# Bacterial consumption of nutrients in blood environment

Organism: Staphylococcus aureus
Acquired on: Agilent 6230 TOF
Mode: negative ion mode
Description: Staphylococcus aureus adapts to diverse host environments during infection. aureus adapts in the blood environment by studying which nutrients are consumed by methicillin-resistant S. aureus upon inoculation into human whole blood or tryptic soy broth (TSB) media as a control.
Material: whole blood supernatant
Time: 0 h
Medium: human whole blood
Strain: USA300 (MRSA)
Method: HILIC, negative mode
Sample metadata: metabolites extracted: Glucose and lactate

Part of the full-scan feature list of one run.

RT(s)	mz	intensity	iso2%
97	279.038	2.0e5	-
97	281.031	8.5e4	-
97	334.114	6.6e4	-
97	423.129	5.8e4	-
98	364.126	2.0e5	-
98	348.130	1.3e5	-
98	153.867	1.2e5	74
98	315.091	5.5e4	-
99	333.067	4.6e4	-
100	243.060	2.8e5	-
100	165.038	1.9e5	-
100	347.083	1.7e5	-
100	267.064	7.0e4	22
100	345.102	5.1e4	-
101	305.049	1.2e5	-
101	359.049	9.5e4	-
101	425.110	7.5e4	-
102	473.046	1.4e5	-
102	411.092	1.3e5	-
102	641.073	5.3e4	-
103	144.922	6.2e5	4
103	359.116	2.0e5	-
103	621.227	9.8e4	10
103	357.033	6.2e4	-
103	115.919	6.1e4	-
103	1065.925	5.3e4	-
104	335.048	1.4e6	3
105	179.055	1.0e6	2
105	433.026	1.0e5	-
105	371.110	5.1e4	-
106	235.047	7.3e5	36
106	379.134	1.7e5	-
106	1055.892	8.8e4	-
106	415.147	8.6e4	-
106	399.150	7.5e4	-
107	262.067	2.6e5	-
107	511.246	1.6e5	-
107	367.102	1.6e5	-
107	525.261	1.3e5	-
107	278.060	5.9e4	-
107	375.113	5.2e4	-
107	513.232	5.1e4	-
107	539.275	4.6e4	-
108	199.038	2.7e6	33
108	134.893	9.9e5	39
108	226.055	5.2e5	-
108	479.199	1.3e5	-
108	194.935	1.2e5	-
108	133.008	9.1e4	-
108	175.980	8.3e4	-
108	366.122	8.3e4	-
108	297.050	7.8e4	-
108	391.130	6.9e4	-
108	230.015	5.8e4	-
108	157.023	5.8e4	-
108	311.064	5.7e4	-
108	196.930	4.7e4	-
109	132.949	4.3e5	-
109	159.970	2.2e5	-
109	363.079	2.0e5	-
109	135.969	1.8e5	-
109	493.220	1.4e5	12
109	168.980	1.1e5	-
109	264.996	8.5e4	-
109	495.301	6.4e4	-
109	774.329	6.1e4	-
109	465.181	5.6e4	-
109	429.162	5.3e4	-
109	234.987	4.6e4	-
110	191.018	3.0e6	3
110	242.050	7.4e5	-
110	265.056	1.9e5	-
110	640.323	1.1e5	-
110	149.008	9.9e4	-
110	654.338	8.3e4	-
110	267.060	7.6e4	-
110	292.078	7.3e4	-
110	245.043	5.1e4	-
111	195.049	7.4e5	3
111	397.111	1.8e5	-
111	182.041	9.9e4	-
111	521.245	8.1e4	-
111	350.109	4.4e4	-
112	215.033	4.9e6	34
112	229.081	4.3e5	-
112	383.095	2.4e5	-
112	209.029	2.4e5	-
112	555.271	1.8e5	15
112	293.042	1.8e5	-
112	341.072	1.2e5	-
112	459.168	1.1e5	-
112	626.308	7.9e4	-
112	426.125	6.6e4	-
112	569.280	6.5e4	-
113	445.157	2.3e5	7
113	354.126	1.1e5	-
113	411.125	7.8e4	-
113	290.086	7.1e4	-
113	655.261	5.7e4	-
113	307.039	5.5e4	-
113	683.302	4.5e4	-
115	453.197	4.8e5	-
115	327.058	3.4e5	-
115	565.193	1.0e5	-
115	1065.924	5.8e4	-
115	405.148	4.4e4	-
116	551.175	5.7e5	7
116	395.130	5.4e5	-
116	431.141	4.8e5	-
116	669.275	1.3e5	14
116	333.059	9.7e4	-
116	384.094	5.9e4	-
117	541.257	3.5e5	12
117	308.096	6.4e4	-
117	524.178	5.0e4	-
117	449.192	4.5e4	-
118	491.231	1.0e6	-
118	313.043	9.1e5	-
118	505.246	8.0e5	16
118	477.215	4.2e5	-
118	527.242	3.9e5	12
118	216.039	3.4e5	-
118	519.261	2.8e5	-
118	251.043	2.2e5	-
118	513.224	1.5e5	-
118	442.088	5.4e4	-
118	388.067	5.0e4	-
119	242.051	8.3e5	-
119	411.020	1.7e5	-
119	110.987	7.6e4	-
119	275.048	4.6e4	-
120	311.167	7.8e5	10
120	325.183	6.4e5	8
120	297.151	3.1e5	8
120	339.198	2.3e5	9
120	187.033	9.9e4	-
120	133.990	6.6e4	-
121	199.036	1.9e6	35
121	226.055	5.3e5	-
121	124.986	1.3e5	-
121	175.980	1.1e5	-
121	207.012	6.6e4	-
121	495.294	5.3e4	-
121	173.982	4.8e4	-
122	132.948	3.7e5	-
122	159.969	2.6e5	-
122	231.930	7.6e4	-
122	438.032	4.7e4	-
123	681.350	6.8e4	-
123	667.334	6.2e4	-
124	340.054	1.5e5	-
125	171.007	5.0e4	-
125	820.439	4.6e4	-
126	819.424	8.6e4	-
126	554.251	7.7e4	-
126	307.037	5.0e4	-
126	695.364	4.2e4	-
127	467.153	7.0e4	-
127	314.904	6.0e4	-
127	612.292	5.2e4	-
127	365.051	4.3e4	-
128	568.268	1.7e5	14
128	582.283	1.3e5	-
128	483.119	1.1e5	-
128	368.086	6.3e4	-
128	596.294	4.9e4	-
129	354.070	6.0e5	3
129	256.091	1.9e5	-
129	532.255	5.5e4	-
129	292.064	5.1e4	-
129	398.097	5.0e4	-
129	546.271	4.7e4	-
129	318.058	4.4e4	-
130	277.032	1.1e6	-
130	753.234	1.4e5	11
130	78.958	1.1e5	-
130	279.043	9.6e4	-
130	384.081	6.0e4	-
131	194.945	9.0e5	-
131	96.968	4.7e5	-
131	225.060	2.3e5	-
131	493.228	1.9e5	-
131	507.251	1.4e5	-
131	406.075	1.2e5	-
131	196.894	8.4e4	-
131	414.091	6.4e4	-
131	523.186	6.0e4	-
131	412.882	5.8e4	-
131	396.994	5.1e4	-
132	292.922	5.5e5	-
132	208.960	1.8e5	-
132	592.237	1.4e5	-
132	494.244	6.7e4	-
132	306.938	6.6e4	-
132	693.250	5.7e4	-
133	409.144	3.7e5	9
133	423.159	3.4e5	-
133	437.175	1.4e5	-
133	1065.924	9.2e4	12
133	598.279	5.0e4	-
